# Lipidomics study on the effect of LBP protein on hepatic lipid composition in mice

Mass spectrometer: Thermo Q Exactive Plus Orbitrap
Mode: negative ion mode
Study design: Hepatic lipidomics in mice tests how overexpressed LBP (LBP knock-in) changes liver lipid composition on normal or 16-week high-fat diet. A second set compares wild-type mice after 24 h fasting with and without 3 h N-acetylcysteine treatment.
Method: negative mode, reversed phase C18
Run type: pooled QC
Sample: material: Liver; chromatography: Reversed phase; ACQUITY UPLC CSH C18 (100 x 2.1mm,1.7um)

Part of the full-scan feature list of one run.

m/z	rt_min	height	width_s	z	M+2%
812.5418	7.88	2.7e5	6	-	-
1025.4247	7.88	2.5e5	6	-	-
1004.5142	7.88	1.9e5	10	-	-
214.6291	7.90	9.7e5	7	-	-
214.3848	7.90	8.8e5	8	-	-
1687.0742	7.90	6.2e5	6	1	62
955.4805	7.90	5.6e5	7	-	-
957.4372	7.90	4.8e5	7	-	-
301.5468	7.90	4.1e5	16	-	-
214.6356	7.90	4.1e5	7	-	-
218.6388	7.90	3.0e5	10	-	-
999.4459	7.90	2.7e5	4	-	-
362.8729	7.90	2.7e5	25	-	-
218.6450	7.90	1.7e5	8	-	-
232.9297	7.90	1.4e5	20	-	-
499.3607	7.92	6.1e5	29	1	-
230.0189	7.92	2.0e5	190	-	-
218.8901	7.92	1.5e5	7	-	-
325.1998	7.92	1.5e5	12	-	-
287.2207	7.92	1.4e5	47	-	-
207.0643	7.92	1.4e5	8	-	-
457.3143	7.92	1.3e5	21	-	-
471.3295	7.95	2.5e5	42	-	-
216.0051	7.95	2.4e5	72	-	-
247.1168	7.95	2.2e5	82	-	-
201.0749	7.95	1.8e5	37	-	-
390.8677	7.95	1.8e5	19	-	-
233.1011	7.95	1.7e5	24	-	-
266.1493	7.95	1.2e5	30	-	-
298.2445	7.95	1.1e5	8	-	-
960.5151	7.97	3.6e5	12	1	-
206.1351	7.97	2.9e5	5	-	-
229.1426	7.97	1.6e5	45	-	-
618.4741	7.99	4.0e5	5	-	-
890.4446	7.99	2.6e5	7	-	-
221.1396	7.99	2.5e5	8	-	-
881.5133	7.99	1.3e5	11	-	-
1019.5029	8.01	6.6e5	8	1	-
221.1331	8.01	5.6e5	7	-	-
220.8890	8.01	4.5e5	5	-	-
1013.4863	8.01	3.5e5	7	-	-
1663.0702	8.01	3.2e5	5	1	-
842.5109	8.04	9.5e5	7	1	-
916.5271	8.04	6.3e5	7	1	-
910.4990	8.04	2.0e5	5	-	-
1613.0535	8.04	1.6e5	5	1	-
227.1269	8.04	1.2e5	58	-	-
390.9040	8.04	1.1e5	12	-	-
208.3845	8.06	3.6e5	5	-	-
664.4157	8.08	9.7e5	7	-	-
969.4886	8.08	8.7e5	5	1	-
694.4261	8.08	8.3e5	7	1	-
208.3783	8.08	7.7e5	7	-	-
872.4623	8.08	5.4e5	8	1	-
850.4822	8.08	4.1e5	5	1	-
208.6292	8.08	3.6e5	5	-	-
907.5294	8.08	2.9e5	7	-	-
933.4383	8.08	2.4e5	5	1	-
904.5259	8.10	5.4e5	6	-	-
866.4452	8.10	1.9e5	7	-	-
204.0283	8.10	1.1e5	6	-	-
223.0263	8.13	5.4e5	4	-	-
493.2388	8.13	9.5e4	14	-	-
936.5147	8.15	9.0e5	4	1	21
927.5166	8.15	8.0e5	7	1	-
710.4723	8.15	6.4e5	7	1	-
909.5449	8.15	6.3e5	14	1	-
930.4970	8.15	4.6e5	8	-	-
790.5101	8.15	3.9e5	8	-	-
946.4701	8.15	2.9e5	5	-	-
895.5288	8.17	5.8e5	7	1	-
200.1349	8.17	5.5e5	7	-	-
200.3858	8.17	2.6e5	7	-	-
740.5186	8.17	2.6e5	5	-	-
200.1407	8.17	2.4e5	10	-	-
1615.0669	8.17	2.4e5	5	-	-
214.8822	8.17	2.3e5	6	-	-
200.3912	8.17	1.3e5	11	-	-
986.5295	8.19	6.7e5	10	1	-
1606.0933	8.19	6.3e5	8	1	54
934.5181	8.19	1.6e5	7	-	-
202.0126	8.19	1.0e5	19	-	-
309.1686	8.19	8.7e4	12	-	-
212.6388	8.22	8.1e5	8	2	-
854.4905	8.22	7.2e5	11	1	-
1656.1117	8.22	5.3e5	5	1	65
840.5265	8.22	4.4e5	8	1	40
212.8896	8.22	4.2e5	8	-	-
301.5441	8.22	4.1e5	14	-	-
212.6452	8.22	3.7e5	10	2	-
765.5162	8.22	2.9e5	13	-	-
980.5126	8.22	2.9e5	7	1	-
996.4864	8.22	2.5e5	7	1	86
1674.0820	8.22	1.6e5	5	1	-
867.5449	8.22	1.3e5	11	-	-
316.2551	8.22	1.3e5	30	-	-
270.2137	8.22	8.7e4	12	-	-
1630.0949	8.24	6.7e5	6	1	49
248.9713	8.24	5.3e5	47	-	-
301.5390	8.24	3.9e5	32	-	-
